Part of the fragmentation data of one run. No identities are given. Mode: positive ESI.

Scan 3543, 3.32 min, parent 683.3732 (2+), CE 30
169.134;8 / 171.076;11 / 197.128;9 / 244.129;3 / 254.150;5 / 268.129;6 / 339.202;27 / 343.197;26 / 367.197;31 / 396.224;3 / 400.219;5 / 424.219;13 / 440.250;3 / 442.231;2 / 495.257;3 / 497.272;5 / 513.266;100 / 514.270;5 / 683.372;3 / 725.394;2 / 854.453;2 / 925.492;4.

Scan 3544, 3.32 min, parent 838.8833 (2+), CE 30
155.081;37 / 171.076;16 / 268.129;24 / 300.118;20 / 369.178;13 / 397.172;32 / 454.190;19 / 462.183;38 / 541.228;15 / 543.244;15 / 559.236;100 / 560.238;18 / 569.237;26 / 585.305;16 / 616.258;21 / 626.256;13 / 990.470;20 / 997.515;19 / 1054.524;20 / 1061.510;22 / 1118.528;48 / 1119.530;21.

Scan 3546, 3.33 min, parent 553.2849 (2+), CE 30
127.087;56 / 143.118;68 / 155.081;100 / 169.134;51 / 171.076;22 / 187.108;45 / 197.129;26 / 226.118;24 / 226.153;22 / 244.129;56 / 254.149;37 / 272.161;32 / 285.156;21 / 329.183;33 / 396.187;36 / 649.330;20 / 706.353;45 / 707.344;22 / 834.407;37 / 835.470;38 / 920.486;21 / 936.492;52.

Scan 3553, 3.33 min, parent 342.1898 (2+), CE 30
72.081;14 / 75.055;12 / 86.060;9 / 86.096;46 / 87.044;9 / 90.055;42 / 101.071;8 / 143.118;100 / 147.076;42 / 155.082;8 / 169.133;37 / 170.104;7 / 171.076;31 / 171.113;11 / 197.128;15 / 254.149;7 / 268.129;14 / 339.203;36 / 340.206;6 / 367.196;13 / 396.224;7 / 424.219;9.

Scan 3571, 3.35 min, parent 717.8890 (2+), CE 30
171.076;54 / 188.103;20 / 242.150;24 / 270.145;46 / 341.182;22 / 385.207;14 / 425.213;14 / 441.245;16 / 442.240;19 / 469.240;15 / 483.294;14 / 597.316;18 / 725.394;90 / 726.397;22 / 796.430;17 / 853.452;84 / 854.454;27 / 924.489;100 / 925.492;35 / 1080.578;18 / 1193.625;38 / 1194.627;18.

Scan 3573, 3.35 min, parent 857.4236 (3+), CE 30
183.149;12 / 199.108;9 / 217.118;100 / 218.121;8 / 226.118;11 / 256.129;31 / 274.140;27 / 311.172;8 / 408.224;9 / 442.230;17 / 467.225;8 / 493.243;8 / 499.251;10 / 564.279;13 / 578.335;7 / 621.297;13 / 969.430;9 / 1137.505;9 / 1159.605;13 / 1160.619;8 / 1194.539;14 / 1410.655;7.

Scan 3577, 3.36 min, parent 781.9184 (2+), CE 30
171.076;15 / 197.128;10 / 242.150;7 / 257.124;22 / 268.165;11 / 270.145;14 / 299.171;7 / 325.188;9 / 342.214;25 / 370.215;7 / 442.241;10 / 469.240;7 / 597.315;9 / 725.393;32 / 726.396;8 / 853.452;29 / 854.454;9 / 924.489;36 / 925.493;13 / 1080.578;9 / 1193.627;100 / 1194.627;48.

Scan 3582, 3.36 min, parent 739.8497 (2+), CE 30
155.081;3 / 171.076;5 / 189.087;100 / 190.090;5 / 268.130;7 / 325.149;3 / 387.203;6 / 396.185;3 / 472.218;4 / 594.286;3 / 603.277;8 / 651.311;5 / 691.341;4 / 748.362;8 / 819.402;4 / 858.411;5 / 876.420;11 / 877.421;5 / 1134.548;3 / 1143.541;4 / 1290.618;6 / 1291.617;4.

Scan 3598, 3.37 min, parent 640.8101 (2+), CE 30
155.081;44 / 169.097;8 / 171.076;14 / 181.097;7 / 183.149;11 / 229.155;100 / 230.159;11 / 238.118;9 / 245.113;16 / 268.130;9 / 286.176;26 / 342.166;37 / 343.169;40 / 397.169;13 / 415.179;13 / 416.179;12 / 454.193;7 / 484.278;8 / 541.297;7 / 585.253;9 / 740.322;8 / 797.339;10.

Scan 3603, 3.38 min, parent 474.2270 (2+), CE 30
120.081;16 / 129.102;4 / 143.081;2 / 171.076;16 / 177.102;19 / 188.103;6 / 189.087;100 / 190.090;6 / 201.124;3 / 229.117;3 / 244.093;3 / 244.129;3 / 254.114;7 / 256.166;4 / 272.125;8 / 284.160;8 / 341.182;3 / 424.176;3 / 460.256;5 / 527.282;7 / 537.266;6 / 555.277;3.

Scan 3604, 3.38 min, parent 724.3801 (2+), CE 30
171.076;5 / 171.113;6 / 183.149;6 / 211.181;8 / 239.176;5 / 286.140;5 / 315.166;7 / 343.160;11 / 353.219;8 / 410.241;5 / 411.727;10 / 428.255;9 / 496.762;22 / 497.263;7 / 555.288;11 / 612.310;24 / 613.314;5 / 822.448;8 / 879.470;10 / 992.515;100 / 993.518;39 / 1277.644;5.

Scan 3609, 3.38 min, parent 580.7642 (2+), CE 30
127.087;47 / 141.102;21 / 155.081;88 / 169.097;29 / 171.076;61 / 177.102;90 / 188.103;34 / 226.118;59 / 240.098;25 / 244.129;100 / 258.108;72 / 286.103;32 / 301.151;71 / 371.193;40 / 399.188;35 / 434.204;29 / 525.192;24 / 543.203;33 / 695.303;25 / 699.329;34 / 713.312;40 / 714.315;18.

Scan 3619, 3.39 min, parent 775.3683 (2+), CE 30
155.081;4 / 171.076;29 / 189.087;5 / 260.124;100 / 261.126;9 / 268.129;7 / 387.204;6 / 415.195;5 / 472.216;5 / 594.284;4 / 651.311;5 / 674.313;11 / 691.341;5 / 748.361;7 / 819.398;5 / 858.409;5 / 876.420;12 / 1134.560;4 / 1143.541;4 / 1162.551;4 / 1290.605;9 / 1291.628;6.

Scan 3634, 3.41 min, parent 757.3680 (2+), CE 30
155.081;24 / 171.077;11 / 183.149;10 / 215.139;20 / 229.154;100 / 268.129;20 / 286.177;11 / 399.223;46 / 436.215;11 / 493.242;15 / 496.276;78 / 497.280;14 / 550.259;10 / 553.299;18 / 718.349;18 / 736.320;13 / 775.359;13 / 793.344;16 / 1000.448;10 / 1018.455;36 / 1019.459;11 / 1285.578;11.

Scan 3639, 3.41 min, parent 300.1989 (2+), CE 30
81.070;7 / 85.028;4 / 86.096;5 / 102.091;53 / 115.039;4 / 120.044;7 / 123.117;38 / 124.120;3 / 138.055;5 / 159.065;6 / 193.138;100 / 193.640;24 / 194.142;3 / 202.107;28 / 206.147;4 / 216.123;25 / 300.198;8 / 302.196;15 / 303.198;4 / 324.217;8 / 345.238;8 / 416.228;11.

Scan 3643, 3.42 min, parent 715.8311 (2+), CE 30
171.076;38 / 188.103;8 / 242.114;4 / 256.165;4 / 260.124;100 / 261.126;9 / 284.160;5 / 290.150;4 / 318.146;7 / 344.157;3 / 355.197;6 / 370.171;3 / 372.151;3 / 407.190;3 / 412.220;4 / 446.202;4 / 455.264;5 / 483.258;8 / 517.239;4 / 577.262;9 / 627.306;3 / 655.306;3.

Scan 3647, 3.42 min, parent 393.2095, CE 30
70.065;1 / 72.081;1 / 86.096;2 / 120.081;1 / 393.209;100.

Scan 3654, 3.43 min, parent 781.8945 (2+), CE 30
241.118;6 / 258.145;6 / 286.139;9 / 353.218;5 / 354.203;4 / 411.727;4 / 430.193;4 / 458.188;9 / 496.761;12 / 497.262;4 / 525.265;4 / 543.276;5 / 555.288;7 / 612.310;17 / 822.444;5 / 879.469;8 / 992.515;100 / 993.518;35 / 1105.604;5 / 1162.627;4 / 1277.646;7 / 1278.639;4.

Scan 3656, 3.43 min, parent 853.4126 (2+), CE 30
171.076;63 / 175.108;16 / 214.119;17 / 242.114;100 / 268.129;15 / 313.187;42 / 341.182;38 / 416.214;48 / 594.288;10 / 651.310;13 / 691.341;10 / 748.363;17 / 819.398;19 / 830.403;16 / 858.409;12 / 876.422;30 / 877.425;10 / 1143.541;16 / 1162.552;14 / 1219.573;10 / 1290.612;40 / 1291.613;22.

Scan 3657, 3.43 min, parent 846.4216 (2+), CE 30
155.081;63 / 183.149;24 / 215.139;100 / 272.160;65 / 482.297;23 / 539.320;21 / 900.415;20 / 928.411;26 / 985.434;46 / 986.429;14 / 1125.527;29 / 1153.522;32 / 1154.526;14 / 1210.542;67 / 1211.539;27 / 1392.689;61 / 1393.685;30 / 1420.682;31 / 1421.676;16 / 1449.709;14 / 1477.705;39 / 1478.700;21.

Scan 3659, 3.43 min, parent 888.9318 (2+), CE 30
171.076;67 / 214.119;16 / 242.113;100 / 246.145;15 / 260.124;31 / 268.129;14 / 313.187;43 / 318.145;17 / 341.182;40 / 487.250;49 / 577.262;25 / 594.289;13 / 651.309;15 / 748.363;17 / 819.399;19 / 876.420;32 / 877.423;14 / 901.443;17 / 1143.541;16 / 1162.551;13 / 1290.612;44 / 1291.617;28.

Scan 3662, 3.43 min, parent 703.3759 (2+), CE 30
155.081;19 / 171.076;78 / 187.108;42 / 244.129;33 / 256.166;13 / 284.160;17 / 399.187;16 / 618.323;32 / 618.823;17 / 624.335;11 / 837.457;41 / 838.459;14 / 952.484;100 / 953.486;34 / 964.519;18 / 992.517;19 / 1049.540;21 / 1050.536;10 / 1065.569;16 / 1122.591;29 / 1123.592;13 / 1235.640;22.

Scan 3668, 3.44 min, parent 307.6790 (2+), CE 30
70.065;6 / 72.081;42 / 86.060;82 / 86.096;30 / 87.063;3 / 116.070;3 / 120.081;4 / 129.102;63 / 130.105;3 / 157.097;17 / 189.087;100 / 190.091;7 / 197.165;6 / 211.144;4 / 214.118;6 / 225.159;8 / 228.134;3 / 256.165;4 / 285.193;3 / 299.207;5 / 313.186;7 / 324.228;3.

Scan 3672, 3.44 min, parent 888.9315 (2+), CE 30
157.097;12 / 171.076;55 / 214.118;19 / 242.113;100 / 246.145;15 / 268.129;15 / 313.187;42 / 341.182;36 / 487.251;50 / 488.258;12 / 594.290;15 / 651.310;17 / 748.364;17 / 819.400;19 / 858.411;13 / 876.420;32 / 877.422;15 / 901.440;19 / 1143.549;15 / 1162.557;13 / 1290.614;43 / 1291.615;36.

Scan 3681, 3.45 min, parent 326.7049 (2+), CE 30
70.065;62 / 71.068;2 / 72.081;56 / 73.084;2 / 84.044;6 / 86.096;48 / 101.071;3 / 115.086;4 / 130.050;9 / 147.076;27 / 169.133;22 / 185.165;40 / 186.168;3 / 191.146;2 / 197.128;15 / 211.144;3 / 213.159;15 / 218.065;3 / 227.102;15 / 244.129;100 / 245.132;9 / 310.212;9.

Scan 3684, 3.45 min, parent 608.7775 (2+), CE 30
143.081;5 / 171.076;32 / 177.102;12 / 188.103;16 / 189.087;100 / 190.090;6 / 256.165;9 / 284.160;10 / 337.150;6 / 341.184;4 / 355.162;6 / 371.156;12 / 412.182;5 / 428.177;4 / 460.255;12 / 488.254;4 / 513.230;9 / 523.213;6 / 541.225;32 / 542.227;5 / 559.237;4 / 729.304;15.

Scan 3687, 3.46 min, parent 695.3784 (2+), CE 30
155.081;24 / 171.076;81 / 187.108;51 / 244.129;38 / 256.166;14 / 284.160;19 / 399.187;23 / 608.340;17 / 610.324;34 / 610.827;20 / 612.311;15 / 821.462;47 / 822.464;18 / 936.489;100 / 937.491;36 / 948.527;21 / 976.520;24 / 1033.542;25 / 1049.573;17 / 1106.596;29 / 1107.597;15 / 1219.641;26.

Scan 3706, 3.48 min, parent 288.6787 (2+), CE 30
70.065;49 / 72.081;2 / 86.096;38 / 110.071;64 / 111.075;2 / 116.071;100 / 117.074;4 / 129.102;2 / 138.066;3 / 143.118;3 / 160.608;8 / 178.134;4 / 183.149;3 / 206.129;2 / 211.144;2 / 223.155;34 / 224.159;2 / 251.150;43 / 252.153;4.

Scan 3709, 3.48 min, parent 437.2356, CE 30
70.065;1 / 86.096;1 / 437.235;100.

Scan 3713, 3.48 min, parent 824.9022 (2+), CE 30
171.076;65 / 189.123;14 / 214.119;8 / 242.113;69 / 268.129;9 / 313.187;10 / 359.192;100 / 360.196;11 / 387.203;9 / 396.186;8 / 594.284;8 / 651.310;14 / 748.361;15 / 773.382;24 / 819.403;10 / 858.411;10 / 876.424;25 / 877.427;8 / 1143.546;11 / 1162.547;10 / 1290.606;24 / 1291.615;11.

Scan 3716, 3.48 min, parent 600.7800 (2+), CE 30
143.081;5 / 171.076;35 / 173.092;100 / 174.095;5 / 177.102;11 / 188.103;18 / 256.165;11 / 284.160;15 / 337.150;5 / 341.184;7 / 355.154;6 / 371.156;15 / 430.230;9 / 460.255;13 / 513.231;9 / 523.216;6 / 541.225;34 / 542.227;6 / 543.239;4 / 713.310;13 / 714.314;4 / 796.387;4.

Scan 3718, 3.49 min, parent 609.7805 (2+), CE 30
155.082;28 / 171.076;32 / 183.149;79 / 188.103;15 / 189.087;100 / 190.090;17 / 215.139;88 / 226.118;67 / 240.171;16 / 254.150;10 / 268.165;15 / 272.160;61 / 283.140;14 / 311.208;84 / 339.202;22 / 368.229;58 / 371.154;12 / 396.224;52 / 482.298;50 / 541.223;20 / 542.225;14 / 730.316;10.

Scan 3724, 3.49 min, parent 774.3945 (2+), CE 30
155.081;59 / 183.149;21 / 215.139;100 / 226.118;9 / 272.161;53 / 482.299;13 / 533.749;9 / 539.317;15 / 756.361;11 / 784.358;20 / 841.380;23 / 981.484;17 / 1009.466;27 / 1010.478;12 / 1066.492;57 / 1067.490;18 / 1248.633;68 / 1249.633;34 / 1276.625;29 / 1277.629;17 / 1333.651;38 / 1334.650;21.

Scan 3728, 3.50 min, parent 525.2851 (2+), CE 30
127.087;45 / 143.118;46 / 155.081;56 / 171.076;8 / 171.112;22 / 183.149;25 / 187.108;100 / 215.139;8 / 244.129;26 / 254.151;8 / 268.129;17 / 268.166;8 / 272.160;9 / 311.172;12 / 325.150;13 / 341.220;9 / 357.177;41 / 408.223;10 / 454.230;58 / 455.231;10 / 511.249;31 / 578.329;8.

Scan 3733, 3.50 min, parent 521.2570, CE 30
57.918;5 / 70.065;1 / 86.096;1 / 521.256;100.

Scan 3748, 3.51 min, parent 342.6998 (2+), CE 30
72.081;11 / 86.096;59 / 87.055;8 / 89.060;3 / 116.071;7 / 133.061;20 / 183.149;3 / 185.165;6 / 199.181;4 / 211.144;3 / 213.087;39 / 213.158;3 / 214.091;3 / 214.149;4 / 215.139;21 / 230.113;32 / 231.117;3 / 243.134;100 / 244.137;9 / 340.186;6 / 356.218;20 / 357.220;4.

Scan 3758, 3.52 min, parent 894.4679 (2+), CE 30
155.081;4 / 169.134;14 / 254.150;8 / 266.113;7 / 337.187;14 / 355.197;5 / 365.182;10 / 422.203;20 / 440.214;6 / 525.303;7 / 553.299;8 / 618.327;4 / 837.458;22 / 838.459;7 / 952.484;14 / 953.485;5 / 1122.595;5 / 1235.639;100 / 1236.638;46 / 1348.713;6 / 1405.748;18 / 1406.735;10.

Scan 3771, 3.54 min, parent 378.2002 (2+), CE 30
86.096;100 / 87.055;9 / 115.050;5 / 115.087;10 / 131.082;4 / 132.102;8 / 157.061;17 / 167.081;23 / 175.071;12 / 183.149;10 / 184.108;20 / 195.076;6 / 201.123;5 / 203.066;15 / 212.103;79 / 213.107;5 / 229.154;73 / 230.157;6 / 300.119;5 / 309.145;12 / 316.150;9 / 413.202;5.

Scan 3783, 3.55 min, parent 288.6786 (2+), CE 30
70.065;63 / 72.081;3 / 84.044;4 / 86.096;47 / 110.071;59 / 116.071;100 / 117.074;5 / 120.080;4 / 129.102;6 / 130.050;4 / 130.065;7 / 132.102;3 / 143.117;5 / 160.607;10 / 178.134;4 / 183.149;4 / 219.112;5 / 223.155;35 / 224.128;3 / 224.157;4 / 251.150;41 / 252.152;5.

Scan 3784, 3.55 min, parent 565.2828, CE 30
70.065;1 / 565.282;100.

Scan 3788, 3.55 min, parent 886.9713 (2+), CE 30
155.081;5 / 169.133;18 / 254.150;10 / 266.113;9 / 337.186;16 / 365.180;10 / 422.202;21 / 440.214;7 / 525.302;8 / 553.298;8 / 608.340;6 / 610.326;5 / 821.462;26 / 822.465;10 / 936.489;14 / 937.490;7 / 1106.597;6 / 1219.643;100 / 1220.643;62 / 1221.641;14 / 1389.752;18 / 1390.751;13.

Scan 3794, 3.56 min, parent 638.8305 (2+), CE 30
155.082;65 / 159.077;7 / 183.149;8 / 187.072;11 / 187.108;7 / 215.139;100 / 216.142;9 / 226.118;13 / 268.165;7 / 272.160;47 / 273.163;9 / 283.140;9 / 436.258;6 / 451.226;7 / 465.283;9 / 482.296;7 / 493.276;15 / 495.219;8 / 539.323;11 / 707.407;8 / 764.429;8 / 795.366;8.

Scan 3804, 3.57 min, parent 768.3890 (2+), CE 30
155.082;28 / 171.077;23 / 187.072;37 / 255.134;24 / 268.128;13 / 286.140;14 / 303.130;48 / 343.161;20 / 354.202;13 / 357.177;13 / 383.157;16 / 400.182;100 / 411.224;14 / 428.260;13 / 457.203;52 / 596.344;19 / 624.336;23 / 653.333;19 / 681.359;17 / 710.347;15 / 1080.533;32 / 1081.534;13.

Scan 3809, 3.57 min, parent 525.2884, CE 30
525.080;1 / 525.122;1 / 525.288;100 / 525.454;1 / 525.495;1.

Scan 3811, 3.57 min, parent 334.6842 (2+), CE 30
71.069;3 / 86.096;46 / 88.039;4 / 120.081;7 / 141.102;10 / 156.102;10 / 166.086;4 / 167.081;10 / 183.113;5 / 183.149;8 / 184.109;12 / 195.076;10 / 201.123;100 / 202.126;8 / 212.103;58 / 213.108;4 / 229.119;3 / 229.155;53 / 230.158;5 / 264.133;4 / 309.145;6 / 326.171;5.

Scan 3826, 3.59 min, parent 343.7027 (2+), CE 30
86.096;13 / 112.087;4 / 120.081;6 / 142.097;8 / 157.108;5 / 169.109;4 / 183.149;4 / 197.104;7 / 199.180;7 / 214.130;21 / 215.631;4 / 229.125;2 / 229.155;49 / 230.158;8 / 243.134;3 / 311.182;8 / 413.229;10 / 430.256;100 / 431.259;20 / 441.222;2 / 458.251;80 / 459.253;18.

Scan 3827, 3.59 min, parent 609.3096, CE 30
70.065;1 / 337.223;1 / 609.308;100.

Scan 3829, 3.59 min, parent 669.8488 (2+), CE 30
143.118;3 / 155.081;3 / 167.081;2 / 171.077;11 / 184.109;4 / 188.103;4 / 195.077;3 / 201.123;2 / 212.103;37 / 213.106;17 / 229.155;100 / 230.158;35 / 231.160;2 / 242.150;5 / 270.145;7 / 286.175;6 / 341.181;5 / 344.201;3 / 399.224;31 / 400.226;4 / 440.251;10 / 441.254;16.

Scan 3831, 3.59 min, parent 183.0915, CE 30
70.065;1 / 86.096;1 / 97.969;2 / 113.964;1 / 137.079;1 / 141.958;1 / 155.118;1 / 183.092;100.

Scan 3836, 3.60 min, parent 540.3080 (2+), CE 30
141.102;5 / 155.118;10 / 183.113;10 / 183.149;4 / 200.139;62 / 211.144;5 / 215.139;100 / 216.142;7 / 228.134;9 / 308.197;12 / 316.186;6 / 391.234;7 / 409.245;9 / 519.293;4 / 537.303;12 / 594.337;6 / 610.357;7 / 620.339;17 / 621.338;6 / 638.350;16 / 834.471;4 / 852.482;10.

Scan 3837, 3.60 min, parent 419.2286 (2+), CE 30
116.071;7 / 120.080;6 / 127.086;10 / 133.061;12 / 155.081;41 / 183.149;31 / 213.087;22 / 215.139;4 / 217.134;20 / 230.113;100 / 231.116;8 / 240.170;8 / 245.128;13 / 252.134;18 / 263.139;54 / 264.143;8 / 320.160;17 / 337.223;49 / 338.227;8 / 365.219;20 / 399.203;13 / 581.343;6.

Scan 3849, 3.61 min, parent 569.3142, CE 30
569.078;1 / 569.314;100 / 569.496;1 / 569.550;1.

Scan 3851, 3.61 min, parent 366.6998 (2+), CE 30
84.044;53 / 86.096;39 / 101.071;100 / 102.055;52 / 118.086;71 / 120.081;59 / 173.128;6 / 183.113;15 / 199.108;13 / 201.124;6 / 207.113;24 / 209.092;8 / 221.129;12 / 227.103;17 / 229.118;11 / 233.165;52 / 234.168;7 / 242.149;10 / 253.119;11 / 261.160;33 / 338.136;7 / 389.219;21.

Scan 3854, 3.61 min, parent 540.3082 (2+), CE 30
141.102;5 / 155.118;10 / 183.113;11 / 200.139;67 / 201.143;14 / 215.139;100 / 216.142;25 / 228.134;10 / 308.198;9 / 309.199;5 / 391.234;5 / 409.247;7 / 537.305;7 / 538.309;8 / 594.328;6 / 595.336;4 / 611.362;5 / 620.344;9 / 621.343;12 / 638.349;9 / 639.354;12 / 853.487;10.

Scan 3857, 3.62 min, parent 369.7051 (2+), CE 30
86.096;15 / 110.071;4 / 116.071;100 / 117.074;4 / 152.082;9 / 183.150;2 / 223.155;3 / 236.103;3 / 247.155;6 / 251.150;6 / 254.114;6 / 264.098;3 / 265.166;4 / 272.124;7 / 275.150;7 / 293.161;16 / 331.177;3 / 349.187;6 / 377.182;10 / 395.192;4 / 413.203;5.

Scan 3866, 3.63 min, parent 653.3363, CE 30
70.065;1 / 244.129;1 / 653.334;100.

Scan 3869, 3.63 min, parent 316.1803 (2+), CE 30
69.033;28 / 73.029;6 / 83.049;5 / 86.096;20 / 87.044;36 / 89.060;100 / 99.044;18 / 100.052;9 / 111.044;16 / 122.065;14 / 125.060;4 / 129.055;6 / 131.070;5 / 133.086;35 / 144.078;11 / 151.096;3 / 155.070;12 / 157.134;39 / 166.091;3 / 173.081;3 / 177.112;4 / 185.128;10.

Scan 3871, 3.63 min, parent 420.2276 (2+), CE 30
120.081;4 / 133.061;15 / 155.081;26 / 183.149;31 / 184.152;4 / 213.087;23 / 217.134;20 / 230.113;100 / 231.117;9 / 240.171;7 / 245.128;10 / 252.134;19 / 285.196;3 / 337.223;48 / 338.227;9 / 365.218;18 / 366.219;4 / 399.202;14 / 400.207;3 / 484.289;4 / 496.253;4 / 581.344;4.

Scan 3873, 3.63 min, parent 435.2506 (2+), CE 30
91.046;3 / 95.049;11 / 99.044;10 / 107.070;4 / 109.065;3 / 111.044;30 / 113.060;11 / 120.081;4 / 131.070;6 / 133.086;100 / 134.090;4 / 137.060;8 / 151.097;9 / 155.070;24 / 175.096;4 / 177.112;17 / 195.123;9 / 199.097;15 / 229.154;5 / 239.149;6 / 243.122;7 / 287.149;5.

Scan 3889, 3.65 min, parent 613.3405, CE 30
613.076;1 / 613.340;100 / 613.544;1 / 613.604;1.

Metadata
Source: Lacticaseibacillus casei
Mass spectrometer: Thermo Orbitrap Exploris 120
Medium: MRS
Method: positive ion mode, reversed phase
Material: bacterial cells
Dose: 1.5 mM
Time: 2 hours
Treatment: hydrogen peroxide oxidative stress
Genotype: evolved strain
Study: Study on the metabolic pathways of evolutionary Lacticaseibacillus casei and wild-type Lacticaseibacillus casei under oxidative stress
